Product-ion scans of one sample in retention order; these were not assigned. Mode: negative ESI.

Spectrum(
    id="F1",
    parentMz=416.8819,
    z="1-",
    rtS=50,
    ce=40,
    x=[78.9591, 112.9857, 113.9889, 136.0990, 154.0617, 179.1241, 180.9214, 196.8940],
    rel=[2, 100, 2, 2, 2, 2, 2, 1]
)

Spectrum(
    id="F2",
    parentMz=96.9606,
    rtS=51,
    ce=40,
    x=[78.9590, 79.9573, 96.9605],
    rel=[100, 2, 59]
)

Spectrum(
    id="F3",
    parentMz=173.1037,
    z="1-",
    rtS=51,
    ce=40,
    x=[76.9701, 78.9590, 96.9606, 96.9699, 104.0357, 114.0560, 116.9286, 118.9658, 128.8777, 131.0822, 132.0857, 133.0890, 146.9607, 154.9469, 155.9464, 156.0768, 156.9436, 173.1039],
    rel=[3, 35, 3, 6, 5, 2, 3, 5, 3, 100, 22, 2, 11, 65, 6, 2, 4, 1]
)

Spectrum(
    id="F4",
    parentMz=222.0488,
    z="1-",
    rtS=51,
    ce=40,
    x=[71.0137, 78.9590, 79.9574, 86.0248, 92.9283, 94.9254, 96.9606, 96.9702, 98.9565, 99.9264, 102.9572, 104.0356, 115.9206, 118.8993, 119.9754, 120.0122, 120.8966, 121.0157, 124.0070, 125.0108, 126.0030, 126.0136, 126.9032, 134.0278, 135.0316, 136.9170, 154.0615, 154.8979, 154.9168, 154.9278, 155.9462, 156.9436, 171.0529, 172.0560, 186.8661, 203.8676],
    rel=[1, 71, 8, 1, 1, 4, 65, 26, 2, 4, 2, 9, 2, 2, 1, 12, 2, 1, 100, 11, 3, 16, 3, 14, 4, 4, 1, 2, 1, 5, 1, 6, 1, 6, 16, 8]
)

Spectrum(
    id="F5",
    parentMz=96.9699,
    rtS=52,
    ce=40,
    x=[78.9590, 79.9574, 96.9699],
    rel=[100, 2, 20]
)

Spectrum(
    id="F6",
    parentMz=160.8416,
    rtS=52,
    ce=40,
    x=[71.0138, 72.0172, 78.9593, 92.0377, 98.0632, 157.8628, 158.8460, 160.8416],
    rel=[5, 1, 1, 1, 1, 1, 3, 100]
)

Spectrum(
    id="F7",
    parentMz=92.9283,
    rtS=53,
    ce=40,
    x=[51.9123, 56.1446, 60.2522, 65.4740, 77.4784, 91.0510, 92.9284],
    rel=[2, 3, 2, 3, 2, 3, 100]
)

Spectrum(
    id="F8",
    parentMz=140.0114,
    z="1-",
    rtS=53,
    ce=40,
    x=[78.9591, 79.9573, 80.9653, 94.9812, 110.9259, 112.9231, 122.9066, 122.9752, 123.9813, 140.0112],
    rel=[100, 3, 5, 2, 3, 2, 2, 4, 2, 2]
)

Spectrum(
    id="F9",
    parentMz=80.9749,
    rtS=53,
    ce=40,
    x=[62.9639, 78.9189, 78.9591, 80.9748],
    rel=[1, 13, 100, 16]
)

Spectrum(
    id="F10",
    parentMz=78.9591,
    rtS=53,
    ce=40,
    x=[78.9189, 78.9591],
    rel=[17, 100]
)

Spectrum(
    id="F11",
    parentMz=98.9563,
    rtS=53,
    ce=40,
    x=[78.9591, 79.9575, 80.9635, 96.9606, 96.9699, 98.9565],
    rel=[100, 3, 1, 80, 17, 12]
)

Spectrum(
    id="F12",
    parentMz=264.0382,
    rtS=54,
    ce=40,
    x=[78.9591, 96.9701],
    rel=[29, 100]
)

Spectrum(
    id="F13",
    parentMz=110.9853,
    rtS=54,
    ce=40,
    x=[68.9955, 78.9591, 80.9652, 110.9853],
    rel=[7, 100, 21, 6]
)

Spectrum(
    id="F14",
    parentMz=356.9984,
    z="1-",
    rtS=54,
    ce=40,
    x=[78.9591, 92.9283, 96.9606, 96.9701, 98.9564, 178.8838, 196.8942, 259.0217, 260.0251],
    rel=[16, 1, 97, 100, 4, 2, 3, 6, 3]
)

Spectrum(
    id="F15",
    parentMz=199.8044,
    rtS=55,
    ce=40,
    x=[61.9880, 71.0137, 72.0202, 77.0155, 78.9592, 80.9652, 82.9611, 160.8418, 162.8386, 163.8391, 164.8356, 166.8324, 197.8077, 199.8044],
    rel=[9, 1, 1, 6, 4, 17, 7, 16, 100, 4, 63, 4, 10, 20]
)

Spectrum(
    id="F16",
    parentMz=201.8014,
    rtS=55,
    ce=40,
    x=[61.9880, 74.0070, 76.0138, 77.0154, 78.9590, 80.9653, 82.9610, 90.0190, 92.0349, 96.9700, 99.9263, 110.9701, 112.9374, 115.9203, 116.9285, 118.0511, 134.0359, 139.0169, 162.8386, 163.8388, 164.8356, 165.8361, 166.8325, 199.8041, 201.8013],
    rel=[28, 1, 2, 12, 7, 15, 4, 1, 1, 1, 1, 1, 1, 1, 8, 1, 2, 2, 52, 4, 100, 5, 19, 17, 14]
)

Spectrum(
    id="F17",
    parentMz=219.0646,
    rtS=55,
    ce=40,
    x=[57.9669, 61.9881, 72.9933, 78.9591, 96.9606, 96.9701, 98.9563, 106.0697, 128.9406, 132.0474, 141.0151, 142.0181, 151.0618, 154.9468, 156.0057, 159.8593, 173.0441, 181.0715, 219.0649],
    rel=[1, 11, 2, 100, 26, 10, 3, 7, 1, 1, 10, 69, 6, 9, 14, 2, 2, 2, 9]
)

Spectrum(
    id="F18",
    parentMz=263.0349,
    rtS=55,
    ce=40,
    x=[78.9590, 96.9700],
    rel=[27, 100]
)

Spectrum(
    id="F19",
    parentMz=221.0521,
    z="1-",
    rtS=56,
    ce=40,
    x=[61.9882, 71.0137, 75.0087, 78.9591, 96.9607, 96.9701, 98.9565, 100.9915, 106.0697, 124.0071, 138.9120, 139.8727, 141.8674, 142.0182, 151.0622, 156.0055, 160.8412, 171.0158, 173.0435, 174.8409, 176.8365, 177.8442, 185.8741, 186.8530, 203.8674, 219.0650],
    rel=[13, 3, 4, 81, 17, 17, 4, 3, 6, 6, 3, 4, 28, 47, 3, 5, 15, 3, 5, 3, 100, 5, 17, 4, 3, 4]
)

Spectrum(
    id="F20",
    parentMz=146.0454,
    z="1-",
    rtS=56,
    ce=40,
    x=[61.9881, 87.9256, 102.0564, 102.9489, 103.0597, 104.0631, 128.0351, 129.0385, 130.0415, 146.0455],
    rel=[63, 2, 100, 3, 23, 3, 37, 12, 2, 21]
)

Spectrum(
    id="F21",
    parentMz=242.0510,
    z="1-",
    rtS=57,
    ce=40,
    x=[61.9881, 71.0136, 78.9591, 96.9606, 96.9700, 102.0562, 103.9206, 110.9853, 113.0244, 120.9696, 128.0349, 131.0820, 146.0455, 146.9608, 149.9126, 152.9041, 152.9954, 168.0426, 173.0436, 174.9554, 181.9167, 197.9038],
    rel=[100, 1, 46, 2, 4, 2, 8, 42, 2, 1, 2, 2, 4, 12, 3, 2, 10, 5, 3, 3, 1, 3]
)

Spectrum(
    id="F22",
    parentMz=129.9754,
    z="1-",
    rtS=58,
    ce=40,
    x=[58.0407, 61.9880, 65.0012, 84.9852, 85.0295, 85.0659, 87.0452, 88.0405, 99.9260, 102.9892, 109.0085, 111.0037, 116.9469, 128.0349],
    rel=[2, 100, 1, 53, 2, 2, 3, 2, 2, 1, 4, 2, 2, 3]
)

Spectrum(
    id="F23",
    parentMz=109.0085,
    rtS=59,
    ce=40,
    x=[64.9986, 66.0348, 66.9944, 74.0306, 78.9591, 80.9652, 87.9256, 88.0062, 89.0025, 107.0129, 109.0085],
    rel=[5, 3, 5, 2, 100, 2, 3, 4, 20, 2, 10]
)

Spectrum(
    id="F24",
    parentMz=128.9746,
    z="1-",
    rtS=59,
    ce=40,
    x=[58.0407, 61.9880, 82.9895, 83.0503, 84.9852, 98.9848, 99.9262, 109.0085, 116.9470, 126.9047, 128.9746],
    rel=[2, 49, 10, 2, 100, 2, 2, 3, 2, 23, 17]
)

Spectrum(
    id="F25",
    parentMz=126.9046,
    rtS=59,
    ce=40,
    x=[80.9656, 80.9938, 82.9895, 83.0501, 84.9852, 96.9935, 98.9849, 108.0122, 116.9470, 124.9877, 126.9047],
    rel=[1, 1, 33, 3, 26, 2, 2, 2, 1, 1, 100]
)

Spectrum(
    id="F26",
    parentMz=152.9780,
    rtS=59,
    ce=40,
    x=[61.0204, 64.9986, 66.9943, 78.9590, 79.9575, 80.9652, 96.9605, 96.9700, 106.0696, 106.9808, 108.0122, 108.9887, 110.9843, 132.0124, 133.0091, 133.0517, 151.0619, 152.9774],
    rel=[1, 10, 24, 4, 2, 4, 8, 4, 8, 1, 1, 35, 100, 2, 3, 3, 2, 3]
)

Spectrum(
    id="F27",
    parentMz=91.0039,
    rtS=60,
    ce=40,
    x=[60.9929, 88.9882, 89.0247],
    rel=[80, 32, 100]
)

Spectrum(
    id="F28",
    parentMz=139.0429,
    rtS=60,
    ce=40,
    x=[61.0203, 63.0055, 68.0140, 72.9929, 73.9964, 74.9999, 76.0120, 77.0154, 78.9590, 79.9572, 82.9544, 87.9256, 90.9294, 91.0312, 92.0349, 93.0349, 94.0382, 94.9175, 94.9402, 94.9812, 96.9605, 97.0047, 98.0108, 99.0589, 106.9238, 111.0089, 118.0365, 119.0317, 122.8940, 130.0605, 136.8621, 137.0242, 137.0358, 139.0430],
    rel=[3, 2, 2, 3, 5, 12, 28, 68, 29, 16, 8, 3, 2, 2, 8, 18, 3, 4, 2, 32, 100, 76, 10, 2, 5, 2, 2, 11, 2, 2, 2, 3, 3, 32]
)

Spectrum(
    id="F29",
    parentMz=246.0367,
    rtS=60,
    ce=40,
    x=[61.9881, 73.0205, 74.0238, 78.9590, 82.9542, 84.9511, 96.9702, 103.9207, 110.9853, 116.0344, 116.9284, 117.0378, 118.0409, 124.0223, 147.0672, 150.9539, 152.9956, 153.9987, 155.0021, 172.8858],
    rel=[3, 1, 1, 57, 5, 3, 1, 2, 100, 1, 4, 2, 3, 2, 5, 1, 2, 5, 14, 2]
)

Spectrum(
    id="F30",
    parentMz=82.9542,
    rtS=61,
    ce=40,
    x=[66.9590, 82.9542],
    rel=[3, 100]
)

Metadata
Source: Caenorhabditis elegans
Preparation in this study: Pooled samples resuspended in 120 uL water; HSS T3 UPLC, water/acetonitrile with 0.1% formic acid gradient; Q Exactive Orbitrap, positive and negative, 70-1000 m/z, data-dependent MS/MS.
Method: negative mode
Treatment: heat shock
Fraction: 4-4.5 min
Sample: fractionation: fraction 4-4.5 min
Study: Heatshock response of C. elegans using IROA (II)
